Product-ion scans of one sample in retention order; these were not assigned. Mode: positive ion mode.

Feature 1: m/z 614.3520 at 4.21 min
peak(155.0813, 2505); peak(156.0812, 1124); peak(183.1465, 1188); peak(186.0783, 978); peak(189.1233, 1051); peak(199.1750, 1874); peak(215.1354, 10000); peak(216.1409, 2075); peak(227.1749, 1216); peak(229.1505, 1389)
peak(230.1099, 3904); peak(272.1570, 3291); peak(273.1563, 987); peak(385.2467, 1344); peak(386.2442, 1078); peak(405.2205, 1509); peak(421.1669, 1417); peak(423.1940, 987)

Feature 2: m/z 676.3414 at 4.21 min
peak(104.0503, 817); peak(150.0813, 589); peak(215.1353, 663); peak(229.1008, 626); peak(229.1549, 687); peak(244.1270, 896); peak(245.1220, 878); peak(263.1389, 10000); peak(264.1387, 2222); peak(277.1639, 1038)
peak(312.0680, 540); peak(326.1708, 620); peak(343.2331, 632); peak(371.1905, 731); peak(374.1671, 718); peak(376.1682, 1504); peak(377.1595, 534); peak(665.3450, 522)

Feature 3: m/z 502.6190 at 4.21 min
peak(84.0416, 663); peak(120.0789, 673); peak(169.1342, 3909); peak(195.0769, 1492); peak(197.1261, 2683); peak(212.1014, 1968); peak(213.0906, 725); peak(229.1526, 10000); peak(230.1111, 2164); peak(230.1621, 969)
peak(240.0963, 969); peak(241.0806, 585); peak(258.1049, 2046); peak(310.2036, 901); peak(338.1337, 1652); peak(339.2297, 533); peak(436.2184, 704); peak(437.2018, 829)

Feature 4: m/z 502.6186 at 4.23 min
peak(167.0784, 931); peak(169.1313, 3584); peak(170.1353, 936); peak(195.0760, 1024); peak(197.1243, 3308); peak(212.1013, 1987); peak(213.0844, 1758); peak(229.1514, 10000); peak(230.1098, 4717); peak(230.1526, 780)
peak(240.0965, 1776); peak(241.0832, 831); peak(258.1056, 3782); peak(338.1348, 1422); peak(409.2051, 840); peak(436.2320, 734); peak(437.2047, 1331); peak(454.2298, 1120)

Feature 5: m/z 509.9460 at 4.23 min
peak(86.0952, 979); peak(101.0687, 970); peak(112.0736, 1112); peak(136.0741, 1122); peak(167.0771, 1768); peak(169.1344, 1968); peak(197.1327, 1265); peak(203.1215, 1368); peak(212.1056, 2377); peak(227.1012, 970)
peak(229.1526, 10000); peak(230.1133, 2812); peak(231.1094, 1083); peak(240.1002, 2546); peak(244.1271, 1283); peak(258.1084, 1511); peak(295.1501, 950); peak(437.2074, 931)

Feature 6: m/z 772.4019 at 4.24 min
peak(104.0560, 653); peak(116.0726, 782); peak(171.1125, 687); peak(219.1344, 756); peak(227.1669, 662); peak(229.1458, 1151); peak(230.1107, 919); peak(231.1651, 1177); peak(244.1245, 10000); peak(245.1059, 704)
peak(245.1327, 1246); peak(246.1351, 885); peak(263.1339, 1426); peak(302.1436, 919); peak(674.9555, 850); peak(694.9919, 765); peak(751.6132, 670); peak(772.4134, 713)

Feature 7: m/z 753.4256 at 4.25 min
peak(169.1314, 881); peak(197.1267, 726); peak(229.1528, 5039); peak(230.1117, 1290); peak(258.1062, 3792); peak(409.2085, 783); peak(437.2025, 1980); peak(454.2288, 634); peak(550.2847, 974); peak(567.3102, 1833)
peak(568.3170, 783); peak(624.8764, 4199); peak(625.3767, 2700); peak(625.8770, 1216); peak(744.4225, 2046); peak(744.9280, 2024); peak(745.4265, 861); peak(753.4291, 10000)

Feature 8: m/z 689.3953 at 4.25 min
peak(199.1043, 565); peak(209.0917, 600); peak(229.1529, 10000); peak(230.1546, 875); peak(280.1627, 1633); peak(308.1620, 615); peak(326.1688, 1125); peak(393.2455, 1989); peak(421.2426, 909); peak(422.2451, 612)
peak(437.2043, 606); peak(439.2546, 1530); peak(478.2687, 1372); peak(479.2638, 574); peak(496.2728, 613); peak(686.3889, 440); peak(687.3956, 459); peak(689.4013, 1740)

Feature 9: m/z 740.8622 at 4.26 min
peak(166.0860, 457); peak(185.0925, 286); peak(209.0910, 310); peak(217.1311, 693); peak(233.0925, 1072); peak(243.0747, 309); peak(245.1288, 822); peak(261.0894, 948); peak(263.1364, 10000); peak(264.1378, 1375)
peak(326.1691, 336); peak(340.1302, 303); peak(374.1666, 384); peak(392.1811, 522); peak(588.3007, 322); peak(610.8238, 403); peak(611.3263, 314); peak(740.8653, 510)

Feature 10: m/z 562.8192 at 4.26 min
peak(118.0848, 946); peak(136.0790, 903); peak(171.1474, 3535); peak(173.1279, 1117); peak(199.1041, 2271); peak(199.1452, 3108); peak(227.1027, 2600); peak(229.1482, 1532); peak(244.1292, 854); peak(245.1104, 10000)
peak(246.1215, 1184); peak(298.2037, 812); peak(342.1822, 1581); peak(344.1755, 5967); peak(355.1580, 922); peak(427.2642, 1050); peak(455.2668, 2069); peak(472.2857, 879)

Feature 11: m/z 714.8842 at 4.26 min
peak(129.1021, 1125); peak(171.1452, 3250); peak(175.1045, 5366); peak(199.1400, 3948); peak(229.1527, 1223); peak(244.1205, 2355); peak(322.1396, 10000); peak(323.1379, 1921); peak(342.1867, 1510); peak(421.2062, 2334)
peak(455.2545, 1174); peak(473.1948, 1670); peak(556.7769, 1125); peak(583.3190, 6421); peak(584.3217, 1873); peak(647.3077, 9624); peak(648.3045, 3928); peak(653.3992, 1195)

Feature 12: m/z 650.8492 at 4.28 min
peak(173.1256, 446); peak(183.1483, 228); peak(201.1212, 1945); peak(213.0853, 610); peak(230.1122, 10000); peak(231.1148, 1171); peak(252.1338, 199); peak(300.1907, 2500); peak(301.1918, 650); peak(337.2197, 712)
peak(365.2163, 1255); peak(366.2217, 266); peak(435.2602, 217); peak(463.2565, 651); peak(594.3259, 924); peak(595.3268, 343); peak(609.3405, 872); peak(610.3375, 302)

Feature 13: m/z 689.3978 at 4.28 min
peak(197.1227, 514); peak(199.1067, 511); peak(209.0924, 654); peak(227.0984, 643); peak(229.1519, 10000); peak(230.1564, 1274); peak(280.1623, 1733); peak(308.1611, 641); peak(326.1647, 853); peak(393.2458, 1642)
peak(394.2474, 535); peak(421.2410, 1365); peak(439.2518, 897); peak(440.2535, 464); peak(478.2656, 601); peak(496.2672, 1090); peak(686.3991, 668); peak(689.4009, 1285)

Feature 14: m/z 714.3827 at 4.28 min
peak(171.1486, 2427); peak(175.1087, 6045); peak(199.1437, 2681); peak(205.0614, 1045); peak(230.1105, 1270); peak(263.1387, 1022); peak(322.1398, 5337); peak(324.1344, 983); peak(421.2127, 1084); peak(455.2620, 910)
peak(473.2072, 1815); peak(583.3225, 5845); peak(583.8142, 1174); peak(584.3098, 1438); peak(647.3062, 10000); peak(648.3111, 4629); peak(649.2899, 1281); peak(653.4025, 2595)

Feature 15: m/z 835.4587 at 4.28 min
peak(136.0713, 610); peak(181.0997, 580); peak(229.1516, 7461); peak(230.1546, 726); peak(292.1238, 3782); peak(293.1242, 646); peak(421.1690, 5439); peak(422.1703, 1431); peak(440.2502, 1138); peak(530.2928, 1000)
peak(562.1995, 699); peak(617.2863, 828); peak(624.8763, 870); peak(686.3802, 671); peak(704.3582, 514); peak(730.3682, 1844); peak(731.3694, 679); peak(835.4573, 10000)

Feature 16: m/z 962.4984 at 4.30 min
peak(227.1015, 1142); peak(245.1274, 1013); peak(326.1701, 2057); peak(415.2356, 939); peak(471.2237, 885); peak(473.2325, 757); peak(548.2721, 9043); peak(549.2748, 2583); peak(570.2916, 1031); peak(571.2961, 669)
peak(641.3321, 894); peak(740.4023, 3018); peak(741.4065, 1119); peak(792.3954, 7104); peak(793.3969, 3293); peak(794.4038, 718); peak(887.4644, 784); peak(962.5009, 10000)

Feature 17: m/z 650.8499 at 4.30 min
peak(173.1280, 214); peak(201.1221, 1581); peak(213.0862, 480); peak(229.1519, 189); peak(230.1131, 10000); peak(231.1161, 726); peak(256.1786, 191); peak(300.1922, 2335); peak(337.2225, 577); peak(365.2189, 883)
peak(399.2067, 208); peak(435.2644, 267); peak(463.2597, 556); peak(560.3152, 259); peak(594.3243, 760); peak(595.3312, 349); peak(609.3379, 687); peak(610.3468, 217)

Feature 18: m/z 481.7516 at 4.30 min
peak(120.0793, 10000); peak(143.1161, 955); peak(171.1114, 1130); peak(199.1032, 934); peak(217.1318, 2035); peak(223.1056, 5884); peak(227.1001, 3936); peak(245.1245, 2930); peak(246.1272, 566); peak(247.1423, 533)
peak(268.1645, 1095); peak(298.1729, 770); peak(326.1690, 4492); peak(374.1693, 588); peak(425.2397, 526); peak(445.2454, 571); peak(471.2202, 1937); peak(472.2263, 645)

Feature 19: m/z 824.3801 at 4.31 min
peak(212.1015, 1898); peak(229.1548, 9663); peak(244.1248, 2463); peak(288.1202, 1924); peak(300.1971, 1448); peak(343.1974, 1315); peak(360.1924, 5747); peak(376.1461, 1434); peak(440.2491, 9414); peak(441.2516, 2197)
peak(473.1678, 2432); peak(491.1765, 8672); peak(534.2255, 1873); peak(562.2142, 10000); peak(563.2224, 4185); peak(647.3074, 2979); peak(755.3922, 1333); peak(822.4440, 2247)

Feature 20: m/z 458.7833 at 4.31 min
peak(110.0696, 1772); peak(183.1455, 406); peak(200.1369, 370); peak(223.1540, 866); peak(228.1292, 332); peak(229.1531, 10000); peak(230.1561, 1609); peak(251.1482, 1344); peak(279.1444, 413); peak(321.1712, 359)
peak(325.1884, 284); peak(346.2195, 311); peak(347.1798, 2012); peak(348.1747, 620); peak(365.1915, 5366); peak(366.1999, 746); peak(375.2170, 334); peak(392.2298, 853)

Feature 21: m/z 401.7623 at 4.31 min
peak(86.0959, 812); peak(138.0657, 934); peak(166.0584, 2939); peak(179.1183, 640); peak(211.1429, 862); peak(223.1510, 1719); peak(224.1555, 798); peak(229.1529, 9419); peak(234.1193, 999); peak(251.1494, 10000)
peak(252.1504, 1704); peak(255.1181, 712); peak(261.1361, 776); peak(318.2374, 776); peak(346.2253, 970); peak(364.2301, 4170); peak(365.2350, 1071); peak(376.1983, 2386)

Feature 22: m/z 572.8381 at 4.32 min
peak(110.0695, 237); peak(136.0749, 148); peak(183.1477, 234); peak(201.1228, 415); peak(211.1423, 270); peak(223.1524, 154); peak(229.1185, 454); peak(229.1526, 10000); peak(230.1557, 1404); peak(231.1571, 147)
peak(251.1491, 270); peak(342.2354, 135); peak(343.1613, 227); peak(365.1897, 182); peak(461.2849, 200); peak(478.2771, 208); peak(565.3064, 470); peak(572.8413, 141)

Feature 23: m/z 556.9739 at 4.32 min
peak(86.0939, 351); peak(136.0732, 3184); peak(169.1314, 784); peak(181.0956, 1436); peak(183.1460, 349); peak(197.1273, 1158); peak(229.1533, 10000); peak(230.1551, 963); peak(258.1069, 361); peak(275.1037, 994)
peak(280.1664, 387); peak(292.1279, 3071); peak(293.1280, 520); peak(310.2108, 349); peak(326.1699, 414); peak(404.1454, 337); peak(421.1748, 2189); peak(422.1691, 340)

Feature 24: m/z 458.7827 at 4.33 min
peak(110.0694, 1082); peak(183.1461, 287); peak(223.1517, 790); peak(229.1525, 10000); peak(230.1540, 1521); peak(233.1387, 311); peak(251.1472, 1770); peak(261.1336, 334); peak(279.1501, 283); peak(321.2041, 270)
peak(330.1575, 327); peak(347.1801, 1694); peak(348.1658, 306); peak(365.1916, 5063); peak(366.1927, 948); peak(374.2207, 271); peak(392.2217, 276); peak(450.2807, 476)

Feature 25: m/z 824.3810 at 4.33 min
peak(229.1527, 7363); peak(230.1550, 1746); peak(244.1277, 10000); peak(245.1307, 1454); peak(288.1129, 1405); peak(360.1897, 5029); peak(361.1914, 1565); peak(440.2487, 5723); peak(441.2484, 2094); peak(463.2543, 1503)
peak(491.1744, 4639); peak(492.1717, 1614); peak(534.2151, 1245); peak(562.2061, 6455); peak(563.2062, 1238); peak(647.2919, 1676); peak(656.3314, 1390); peak(822.4347, 1877)

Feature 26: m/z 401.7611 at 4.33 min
peak(110.0709, 2208); peak(166.0604, 1890); peak(178.1326, 1304); peak(183.1472, 927); peak(211.1416, 1434); peak(223.1559, 2295); peak(229.1524, 7930); peak(230.1504, 1093); peak(234.1183, 1803); peak(235.1192, 804)
peak(251.1459, 10000); peak(252.1529, 1882); peak(261.1260, 1231); peak(279.1390, 1282); peak(298.0845, 572); peak(364.2314, 7109); peak(365.2327, 999); peak(376.1952, 4590)

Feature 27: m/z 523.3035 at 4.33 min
peak(110.0668, 920); peak(115.0674, 577); peak(170.0273, 736); peak(183.1479, 1129); peak(221.1397, 569); peak(222.0835, 627); peak(225.0697, 660); peak(229.1537, 10000); peak(230.1580, 1931); peak(247.1074, 610)
peak(251.1505, 1187); peak(267.1190, 585); peak(271.2080, 703); peak(283.0714, 1045); peak(316.1464, 602); peak(364.2284, 585); peak(473.7184, 577); peak(494.2245, 1362)

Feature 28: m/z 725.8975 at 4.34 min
peak(86.0939, 437); peak(136.0730, 533); peak(197.0775, 482); peak(205.0899, 543); peak(229.1525, 588); peak(245.1113, 10000); peak(246.1159, 1317); peak(296.1842, 568); peak(310.1383, 513); peak(322.1445, 668)
peak(455.2530, 613); peak(583.3226, 1266); peak(584.3217, 688); peak(585.3362, 513); peak(607.3650, 628); peak(624.3694, 2407); peak(625.3715, 698); peak(682.3917, 442)

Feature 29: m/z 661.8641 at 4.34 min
peak(86.0937, 580); peak(201.1185, 432); peak(229.1510, 866); peak(230.1098, 1654); peak(231.0940, 450); peak(242.1455, 545); peak(245.1119, 10000); peak(246.1144, 1270); peak(298.1803, 441); peak(300.1963, 482)
peak(355.1548, 447); peak(356.1459, 529); peak(373.1729, 655); peak(397.2436, 608); peak(469.2194, 592); peak(496.3110, 532); peak(583.3149, 1660); peak(584.3331, 627)

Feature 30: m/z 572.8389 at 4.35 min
peak(110.0686, 163); peak(183.1477, 204); peak(201.1218, 405); peak(229.1169, 383); peak(229.1523, 10000); peak(230.1552, 1368); peak(251.1489, 260); peak(342.2352, 112); peak(343.1602, 229); peak(365.1915, 204)
peak(439.2931, 129); peak(456.2412, 178); peak(461.2845, 205); peak(478.2781, 189); peak(507.2912, 139); peak(565.3082, 400); peak(566.3093, 120); peak(572.8389, 181)

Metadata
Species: Mus musculus
MS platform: maXis
Preparation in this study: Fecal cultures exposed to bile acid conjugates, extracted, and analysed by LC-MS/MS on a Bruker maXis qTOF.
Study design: Fecal cultures were incubated with microbially conjugated bile acids (amino acid conjugates of Gly, Ile, Leu, Phe, Tyr) at three concentrations. Blanks, extraction blanks, no-sample wells and unexposed fecal samples serve as controls.
Material: fecal culture
Treatment: Ile-conjugated bile acid
Method: LC-MS maXis
Dose: 50 uM
Data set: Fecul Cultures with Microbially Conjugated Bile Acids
